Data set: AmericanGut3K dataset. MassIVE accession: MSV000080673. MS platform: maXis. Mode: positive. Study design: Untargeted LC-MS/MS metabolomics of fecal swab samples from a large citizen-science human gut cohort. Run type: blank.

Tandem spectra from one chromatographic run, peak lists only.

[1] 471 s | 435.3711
masses <- c(98.984, 317.218, 116.991, 180.048, 303.116, 326.801, 433.279, 267.164, 409.173)
heights <- c(1000, 139, 132, 88, 88, 84, 71, 68, 54)

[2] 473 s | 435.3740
masses <- c(98.983, 116.994, 267.166, 252.171, 195.001, 193.160, 228.992, 175.145, 198.002, 433.312)
heights <- c(1000, 152, 146, 104, 98, 85, 79, 76, 76, 73)

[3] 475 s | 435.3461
masses <- c(98.983, 116.995, 433.302, 267.164, 214.007, 87.041, 98.957, 197.008, 229.001, 359.271)
heights <- c(1000, 113, 102, 71, 60, 58, 58, 55, 42, 42)

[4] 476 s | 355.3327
masses <- c(331.302, 332.311, 117.074, 349.316, 131.088, 77.004, 147.084, 309.145, 295.134, 76.025)
heights <- c(1000, 258, 145, 138, 123, 118, 78, 75, 68, 63)

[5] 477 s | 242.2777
masses <- c(85.099, 148.088, 155.973, 240.079)
heights <- c(1000, 102, 102, 102)

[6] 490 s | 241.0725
masses <- c(85.099, 101.020, 196.171, 234.889, 119.049)
heights <- c(1000, 398, 301, 289, 241)

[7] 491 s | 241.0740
masses <- c(85.101, 137.947, 153.127, 224.060, 164.147, 226.042, 181.083)
heights <- c(1000, 672, 604, 448, 414, 414, 328)

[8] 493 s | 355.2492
masses <- c(331.305, 332.306, 313.293, 147.085, 117.073, 338.348, 314.294, 145.107, 264.276, 355.246)
heights <- c(1000, 315, 285, 256, 223, 157, 151, 134, 111, 111)

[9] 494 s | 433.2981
masses <- c(98.983, 215.987, 116.994, 119.085, 164.970, 137.006, 172.997, 231.013, 431.358, 121.098)
heights <- c(1000, 111, 98, 98, 95, 87, 82, 82, 66, 63)

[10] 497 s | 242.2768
masses <- c(85.100, 184.878, 166.062)
heights <- c(1000, 455, 386)

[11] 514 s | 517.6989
masses <- c(515.359, 186.124, 117.091, 363.213, 297.168, 175.126, 115.073, 190.901, 157.115, 199.093)
heights <- c(1000, 164, 144, 134, 131, 117, 114, 114, 111, 107)

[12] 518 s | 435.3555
masses <- c(98.982, 116.993, 433.296, 228.996, 164.986, 193.055, 182.983, 176.986, 214.937)
heights <- c(1000, 257, 117, 67, 48, 38, 34, 33, 32)

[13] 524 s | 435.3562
masses <- c(98.983, 433.299, 116.994, 214.008, 198.991, 229.005, 194.999, 198.010, 267.178, 179.007)
heights <- c(1000, 237, 133, 53, 50, 50, 48, 42, 42, 37)

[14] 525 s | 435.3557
masses <- c(98.982, 433.298, 197.009, 116.994, 229.000, 267.170, 213.004, 281.108)
heights <- c(1000, 130, 105, 84, 47, 41, 35, 32)

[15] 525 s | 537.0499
masses <- c(282.281, 87.044, 215.145, 175.135, 117.089, 281.284, 369.221, 186.116, 227.009, 338.887)
heights <- c(1000, 411, 289, 269, 249, 244, 218, 188, 183, 178)

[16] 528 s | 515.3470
masses <- c(515.352, 197.128, 477.041, 513.331, 256.264, 308.840, 512.281, 345.147, 151.067, 350.120)
heights <- c(1000, 101, 96, 90, 87, 87, 82, 79, 76, 71)

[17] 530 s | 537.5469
masses <- c(282.279, 87.043, 299.304, 283.282, 221.144, 204.159, 369.180, 117.100, 352.892, 198.911)
heights <- c(1000, 214, 168, 163, 111, 98, 95, 90, 85, 83)

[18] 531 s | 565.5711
masses <- c(565.565, 282.281, 310.310, 299.304, 309.326, 311.292, 281.295, 311.314, 562.331, 327.338)
heights <- c(1000, 431, 427, 163, 130, 126, 120, 119, 109, 86)

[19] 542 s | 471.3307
masses <- c(471.332, 469.336, 468.540, 90.058, 334.300, 171.010, 289.183, 469.264, 284.811, 324.961)
heights <- c(1000, 174, 149, 87, 78, 75, 71, 65, 59, 59)

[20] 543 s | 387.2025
masses <- c(387.203, 385.265, 341.193, 109.101, 205.193, 329.140, 385.218, 166.001, 231.105, 370.209)
heights <- c(1000, 275, 137, 124, 117, 86, 83, 80, 73, 73)

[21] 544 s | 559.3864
masses <- c(559.379, 124.085, 556.374, 357.146, 190.896, 557.386, 189.128, 257.188, 310.306, 494.816)
heights <- c(1000, 182, 174, 129, 115, 106, 98, 98, 98, 92)

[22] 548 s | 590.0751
masses <- c(587.552, 588.553, 310.314, 587.450, 587.056, 117.087, 531.240, 543.358, 573.017, 97.101)
heights <- c(1000, 488, 112, 55, 54, 52, 45, 43, 41, 38)

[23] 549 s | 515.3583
masses <- c(515.355, 513.530, 256.264, 284.725, 512.393, 438.267, 295.187, 345.162, 473.245, 141.126)
heights <- c(1000, 144, 112, 78, 67, 59, 56, 56, 56, 53)

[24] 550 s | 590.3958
masses <- c(587.546, 588.556, 310.305, 590.390, 243.949, 87.046, 586.736, 242.246, 157.105, 525.861)
heights <- c(1000, 538, 256, 85, 68, 62, 51, 48, 47, 47)

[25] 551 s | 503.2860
masses <- c(503.284, 302.848, 190.906, 501.331, 169.051, 261.210, 385.218, 459.300, 462.167, 405.280)
heights <- c(1000, 146, 114, 98, 95, 89, 89, 89, 70, 67)

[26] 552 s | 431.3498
masses <- c(431.356, 429.285, 98.983, 167.071, 163.105, 352.258, 207.107, 137.056, 218.125, 267.891)
heights <- c(1000, 351, 308, 216, 105, 95, 86, 84, 78, 78)

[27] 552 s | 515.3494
masses <- c(515.354, 190.903, 513.389, 461.421, 512.488, 283.256, 334.122, 290.826, 186.947, 117.091)
heights <- c(1000, 224, 123, 118, 111, 109, 99, 94, 76, 73)

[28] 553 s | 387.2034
masses <- c(387.199, 385.254, 341.193, 339.338, 185.153, 89.058, 385.371, 385.167, 203.038, 213.069)
heights <- c(1000, 196, 186, 107, 71, 69, 69, 56, 51, 46)

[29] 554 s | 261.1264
masses <- c(261.130, 259.114, 96.080, 178.097)
heights <- c(1000, 125, 97, 71)

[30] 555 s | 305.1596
masses <- c(305.158, 245.226, 219.089, 303.285, 140.069, 225.218)
heights <- c(1000, 139, 73, 73, 66, 63)

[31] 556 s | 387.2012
masses <- c(387.201, 385.258, 341.187, 342.213, 283.145, 385.226, 119.085, 312.120, 339.332, 80.944)
heights <- c(1000, 362, 139, 110, 105, 95, 88, 86, 81, 78)

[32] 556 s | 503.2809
masses <- c(503.282, 457.279, 118.087, 196.080, 465.031, 501.332, 162.908, 205.106, 87.053, 236.212)
heights <- c(1000, 149, 93, 88, 85, 85, 77, 69, 67, 61)

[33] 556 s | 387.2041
masses <- c(387.200, 385.255, 385.338, 341.199, 221.076, 368.395, 342.244, 339.374, 339.344)
heights <- c(1000, 394, 115, 83, 73, 70, 68, 58, 55)

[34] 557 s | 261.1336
masses <- c(231.032, 232.203)
heights <- c(1000, 605)

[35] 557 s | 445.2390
masses <- c(445.240, 443.287, 443.336, 399.275, 204.157, 399.232, 429.027, 371.183, 255.225, 362.205)
heights <- c(1000, 192, 163, 146, 108, 93, 82, 79, 73, 70)

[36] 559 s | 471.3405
masses <- c(469.367, 293.134, 133.085, 147.116, 245.156, 325.804, 469.254, 95.083, 468.444, 121.010)
heights <- c(1000, 708, 688, 625, 583, 583, 542, 500, 479, 458)

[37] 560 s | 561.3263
masses <- c(310.311, 559.379, 561.331, 282.277, 559.514, 190.901, 283.284, 152.075, 515.318, 262.251)
heights <- c(1000, 856, 811, 709, 449, 321, 183, 147, 147, 110)

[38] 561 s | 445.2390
masses <- c(445.241, 443.338, 443.284, 353.237, 400.226, 183.044, 341.191, 226.066, 397.241, 439.309)
heights <- c(1000, 482, 162, 107, 84, 64, 64, 62, 55, 48)

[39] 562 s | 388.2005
masses <- c(388.201, 386.272, 342.195, 220.998, 276.043, 310.710, 386.348, 284.261, 328.116, 87.043)
heights <- c(1000, 267, 223, 204, 153, 153, 153, 146, 140, 134)

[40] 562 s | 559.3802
masses <- c(559.376, 515.319, 515.293, 211.198, 319.224, 557.285, 473.278, 557.433, 285.799, 301.124)
heights <- c(1000, 153, 137, 124, 104, 94, 91, 85, 81, 81)

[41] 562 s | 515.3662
masses <- c(168.915, 513.339, 469.311, 512.326, 190.898, 82.947, 472.791, 218.134, 127.111, 513.293)
heights <- c(1000, 776, 618, 592, 566, 473, 473, 460, 421, 395)

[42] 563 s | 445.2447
masses <- c(445.240, 443.339, 443.298, 107.964, 399.221, 249.178, 431.121, 87.044, 95.080, 167.933)
heights <- c(1000, 208, 167, 81, 74, 61, 59, 57, 54, 45)

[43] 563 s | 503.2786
masses <- c(299.783, 457.260, 264.975, 467.203, 437.657, 168.077, 150.855, 175.133, 359.031, 165.101)
heights <- c(1000, 974, 923, 872, 846, 769, 692, 615, 615, 589)

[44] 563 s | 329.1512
masses <- c(149.135, 326.710, 286.307, 221.140, 283.159, 287.124, 209.153, 300.116, 158.960)
heights <- c(1000, 688, 604, 563, 542, 521, 500, 500, 479)

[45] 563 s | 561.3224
masses <- c(561.327, 559.379, 282.275, 310.309, 559.518, 309.320, 558.370, 291.211, 299.302, 515.311)
heights <- c(1000, 843, 445, 271, 244, 120, 81, 66, 64, 59)

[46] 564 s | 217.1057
masses <- c(217.105, 136.084, 114.098, 80.946)
heights <- c(1000, 99, 82, 53)

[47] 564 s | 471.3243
masses <- c(469.220, 121.008, 468.539, 143.070, 251.033, 171.014, 191.137, 469.021, 133.080, 135.118)
heights <- c(1000, 844, 813, 688, 688, 656, 656, 625, 531, 531)

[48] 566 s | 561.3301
masses <- c(559.382, 561.330, 282.280, 310.306, 515.319, 309.327, 457.284, 281.294, 87.043, 279.020)
heights <- c(1000, 767, 617, 449, 241, 193, 182, 179, 125, 125)

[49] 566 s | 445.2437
masses <- c(445.239, 443.331, 399.229, 264.930, 401.231, 242.294, 227.038, 426.180, 360.035, 353.243)
heights <- c(1000, 281, 156, 63, 61, 59, 54, 54, 50, 48)

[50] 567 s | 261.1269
masses <- c(141.028, 120.083, 186.032, 147.087, 231.028)
heights <- c(1000, 639, 639, 553, 511)

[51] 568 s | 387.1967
masses <- c(387.198, 385.255, 341.192, 201.159, 205.164, 371.220, 168.050, 384.361, 80.948, 323.289)
heights <- c(1000, 244, 137, 86, 69, 66, 61, 61, 58, 51)

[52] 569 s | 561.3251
masses <- c(561.325, 559.382, 559.523, 310.309, 282.279, 469.315, 124.088, 283.283, 327.329, 178.128)
heights <- c(1000, 677, 282, 200, 154, 97, 79, 68, 55, 54)

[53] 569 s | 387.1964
masses <- c(387.199, 385.253, 368.391, 342.193, 341.192, 193.122, 207.181, 128.063, 206.161, 385.199)
heights <- c(1000, 295, 138, 97, 95, 74, 70, 54, 49, 49)

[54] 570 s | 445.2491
masses <- c(443.335, 443.265, 443.299, 401.242, 302.963, 117.088, 169.044, 132.983, 239.173, 207.177)
heights <- c(1000, 818, 753, 598, 559, 455, 429, 416, 377, 364)

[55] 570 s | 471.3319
masses <- c(471.330, 153.003, 337.242, 469.412, 185.190, 469.357, 456.410, 469.077, 111.042, 175.148)
heights <- c(1000, 100, 93, 74, 63, 63, 60, 60, 56, 56)

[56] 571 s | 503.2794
masses <- c(501.336, 457.285, 437.204, 501.269, 81.030, 501.386, 209.181, 305.019, 165.061, 261.181)
heights <- c(1000, 795, 487, 334, 308, 308, 295, 295, 282, 244)

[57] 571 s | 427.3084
masses <- c(427.306, 90.974, 425.291, 162.114, 259.017, 425.329, 302.944, 257.032, 425.459, 145.024)
heights <- c(1000, 94, 68, 56, 56, 56, 50, 48, 48, 46)

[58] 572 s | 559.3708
masses <- c(559.379, 556.374, 557.366, 162.840, 190.901, 538.340, 557.430, 117.087, 237.216, 352.793)
heights <- c(1000, 156, 145, 125, 107, 101, 96, 93, 84, 78)

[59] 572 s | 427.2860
masses <- c(338.358, 117.093, 319.137, 215.015, 175.145, 379.163, 165.089, 349.145, 163.090, 327.104)
heights <- c(1000, 868, 789, 763, 658, 632, 605, 605, 553, 553)

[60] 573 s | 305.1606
masses <- c(305.158, 303.148, 203.231, 303.304, 162.901, 80.945, 138.144, 303.205, 135.001)
heights <- c(1000, 134, 85, 57, 53, 45, 45, 38, 36)

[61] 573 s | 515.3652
masses <- c(185.947, 256.260, 190.903, 513.342, 253.144, 415.401, 313.099, 274.194, 512.483, 341.175)
heights <- c(1000, 981, 868, 811, 698, 679, 660, 622, 622, 585)

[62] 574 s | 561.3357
masses <- c(559.375, 310.313, 282.282, 559.507, 299.318, 515.321, 559.557, 474.451, 240.988, 117.088)
heights <- c(1000, 300, 290, 285, 189, 128, 108, 93, 81, 74)

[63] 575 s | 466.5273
masses <- c(421.353, 463.309, 239.151, 113.134, 221.139, 85.101, 79.052, 179.076, 339.285, 290.818)
heights <- c(1000, 804, 768, 660, 660, 589, 571, 535, 518, 482)

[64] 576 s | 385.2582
masses <- c(385.253, 383.272, 339.340, 382.447, 338.339, 383.173, 270.252, 383.307, 80.947, 297.272)
heights <- c(1000, 597, 421, 226, 213, 213, 186, 181, 172, 163)

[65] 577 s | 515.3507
masses <- c(515.356, 256.263, 512.517, 281.058, 327.198, 351.222, 173.954, 190.900, 283.257, 345.161)
heights <- c(1000, 121, 51, 48, 46, 44, 43, 43, 42, 42)

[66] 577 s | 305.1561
masses <- c(305.159, 113.058, 303.095, 190.972, 199.072, 138.906, 174.120, 303.141)
heights <- c(1000, 146, 91, 74, 74, 60, 58, 53)

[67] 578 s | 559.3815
masses <- c(559.379, 557.373, 556.359, 220.213, 261.179, 124.088, 556.391, 516.326, 203.132, 557.409)
heights <- c(1000, 270, 198, 137, 137, 125, 122, 118, 114, 110)

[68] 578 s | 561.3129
masses <- c(559.380, 559.511, 282.274, 310.304, 383.220, 515.315, 184.895, 87.041, 140.046, 185.113)
heights <- c(1000, 412, 148, 116, 70, 70, 66, 63, 61, 61)

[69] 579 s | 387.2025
masses <- c(387.199, 385.252, 341.194, 261.216, 346.103, 223.091, 221.144, 339.333, 347.161, 283.149)
heights <- c(1000, 289, 133, 53, 53, 52, 44, 44, 44, 42)

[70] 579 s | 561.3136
masses <- c(561.320, 559.376, 559.522, 282.279, 515.313, 469.333, 232.747, 559.215, 79.053, 117.092)
heights <- c(1000, 792, 259, 131, 102, 79, 57, 57, 56, 54)

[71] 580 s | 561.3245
masses <- c(561.325, 559.379, 559.505, 282.280, 310.309, 327.337, 226.953, 278.710, 460.200, 117.093)
heights <- c(1000, 996, 361, 320, 304, 172, 136, 111, 111, 88)

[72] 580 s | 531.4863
masses <- c(531.490, 433.080, 529.353, 146.909, 365.192, 529.309, 334.804, 426.815, 512.971, 468.420)
heights <- c(1000, 108, 98, 55, 51, 47, 45, 43, 43, 41)

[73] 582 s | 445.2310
masses <- c(443.331, 443.294, 399.236, 371.236, 117.092, 425.308, 190.900, 230.119, 360.066, 398.001)
heights <- c(1000, 975, 504, 289, 240, 240, 231, 223, 215, 198)

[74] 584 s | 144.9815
masses <- c(121.964, 144.979, 131.961, 122.962)
heights <- c(1000, 437, 159, 40)

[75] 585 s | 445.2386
masses <- c(445.243, 443.329, 399.239, 107.966, 185.052, 403.182, 267.156, 239.139, 397.306, 401.728)
heights <- c(1000, 281, 115, 112, 98, 93, 90, 79, 71, 71)

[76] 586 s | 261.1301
masses <- c(261.129, 90.973, 92.979, 196.169)
heights <- c(1000, 92, 87, 40)

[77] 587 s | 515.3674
masses <- c(190.902, 513.335, 513.500, 512.502, 511.123, 377.209, 153.093, 185.131, 89.060, 358.788)
heights <- c(1000, 833, 712, 561, 500, 485, 470, 455, 439, 439)

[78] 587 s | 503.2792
masses <- c(503.281, 457.278, 501.325, 133.984, 268.293, 342.198, 416.262, 285.027, 458.266, 121.097)
heights <- c(1000, 155, 111, 42, 35, 35, 33, 32, 30, 27)

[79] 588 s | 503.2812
masses <- c(503.282, 501.374, 457.269, 353.233, 501.220, 235.206, 373.149, 436.820, 82.944, 501.529)
heights <- c(1000, 225, 207, 72, 62, 58, 53, 51, 49, 49)

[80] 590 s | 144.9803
masses <- c(121.964, 144.979, 131.961, 122.966)
heights <- c(1000, 597, 299, 50)

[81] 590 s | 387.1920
masses <- c(387.197, 385.248, 341.197, 385.166, 260.937, 82.944, 200.071, 339.343, 368.978, 385.306)
heights <- c(1000, 279, 125, 81, 66, 61, 47, 47, 47, 47)

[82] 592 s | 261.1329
masses <- c(90.972, 116.969, 160.114, 227.128, 136.102)
heights <- c(1000, 535, 328, 310, 293)

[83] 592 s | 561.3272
masses <- c(561.327, 559.380, 559.514, 515.315, 310.310, 282.286, 226.954, 158.961, 207.137, 233.170)
heights <- c(1000, 901, 627, 244, 111, 101, 94, 86, 66, 64)

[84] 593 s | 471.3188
masses <- c(469.366, 115.076, 107.967, 430.865, 303.142, 425.330, 468.545, 353.953, 377.151, 469.289)
heights <- c(1000, 875, 729, 729, 625, 563, 521, 500, 500, 500)

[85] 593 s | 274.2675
masses <- c(274.271, 106.084, 191.915, 102.087, 255.242, 232.979, 160.069, 256.263)
heights <- c(1000, 144, 68, 66, 61, 57, 48, 37)

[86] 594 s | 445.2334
masses <- c(443.300, 443.334, 399.228, 404.969, 385.052, 239.180, 341.194, 276.982, 388.250, 277.076)
heights <- c(1000, 682, 290, 250, 209, 203, 203, 162, 155, 149)

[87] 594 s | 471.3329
masses <- c(471.329, 468.278, 335.124, 468.987, 307.112, 287.073, 469.200, 80.947, 269.064, 468.548)
heights <- c(1000, 83, 65, 65, 58, 52, 52, 49, 45, 45)

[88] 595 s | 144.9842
masses <- c(121.965, 144.981, 131.960, 98.061)
heights <- c(1000, 304, 135, 34)

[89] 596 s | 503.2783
masses <- c(503.282, 501.378, 501.348, 457.288, 456.015, 299.146, 436.963, 107.966, 460.956, 90.978)
heights <- c(1000, 93, 83, 58, 44, 43, 41, 40, 39, 36)

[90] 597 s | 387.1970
masses <- c(387.201, 385.256, 385.294, 341.190, 90.974, 139.115, 151.074, 385.023, 210.036, 216.924)
heights <- c(1000, 365, 120, 119, 49, 49, 44, 39, 36, 36)

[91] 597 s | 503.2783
masses <- c(503.284, 501.345, 325.218, 501.379, 501.287, 161.922, 333.057, 457.278, 399.228, 468.716)
heights <- c(1000, 80, 75, 69, 68, 62, 59, 57, 53, 50)

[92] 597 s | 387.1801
masses <- c(385.251, 341.192, 385.194, 371.217, 220.974, 145.014, 318.987, 156.093, 130.990, 231.153)
heights <- c(1000, 822, 374, 318, 280, 271, 243, 224, 215, 206)

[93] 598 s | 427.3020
masses <- c(427.303, 190.901, 90.975, 80.952, 262.181, 299.123, 306.249, 141.165, 276.128, 336.344)
heights <- c(1000, 244, 206, 102, 78, 76, 73, 70, 67, 67)

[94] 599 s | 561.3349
masses <- c(559.384, 559.515, 559.341, 298.279, 310.304, 90.978, 265.214, 85.065, 391.018, 91.050)
heights <- c(1000, 401, 148, 72, 61, 59, 59, 58, 58, 50)

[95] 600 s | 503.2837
masses <- c(503.281, 457.274, 501.348, 201.050, 253.912, 501.310, 226.983, 429.144, 458.269, 432.274)
heights <- c(1000, 203, 102, 69, 49, 49, 47, 45, 43, 39)

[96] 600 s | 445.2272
masses <- c(443.300, 399.235, 443.263, 251.164, 139.178, 236.997, 190.902, 353.224, 185.189)
heights <- c(1000, 500, 336, 219, 164, 164, 156, 148, 141)

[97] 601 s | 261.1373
masses <- c(137.059, 91.975)
heights <- c(1000, 821)

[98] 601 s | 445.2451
masses <- c(445.240, 443.330, 443.221, 399.237, 402.275, 107.963, 198.092, 385.132, 379.019, 211.099)
heights <- c(1000, 162, 88, 84, 82, 71, 64, 55, 45, 41)

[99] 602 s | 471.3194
masses <- c(471.326, 469.206, 469.362, 469.315, 135.117, 427.957, 191.861, 469.436, 389.131, 425.288)
heights <- c(1000, 115, 94, 79, 77, 75, 67, 67, 60, 60)

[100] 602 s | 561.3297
masses <- c(559.380, 561.324, 559.514, 515.310, 282.277, 158.961, 529.453, 400.892, 324.794, 536.361)
heights <- c(1000, 899, 445, 167, 163, 158, 100, 91, 86, 84)
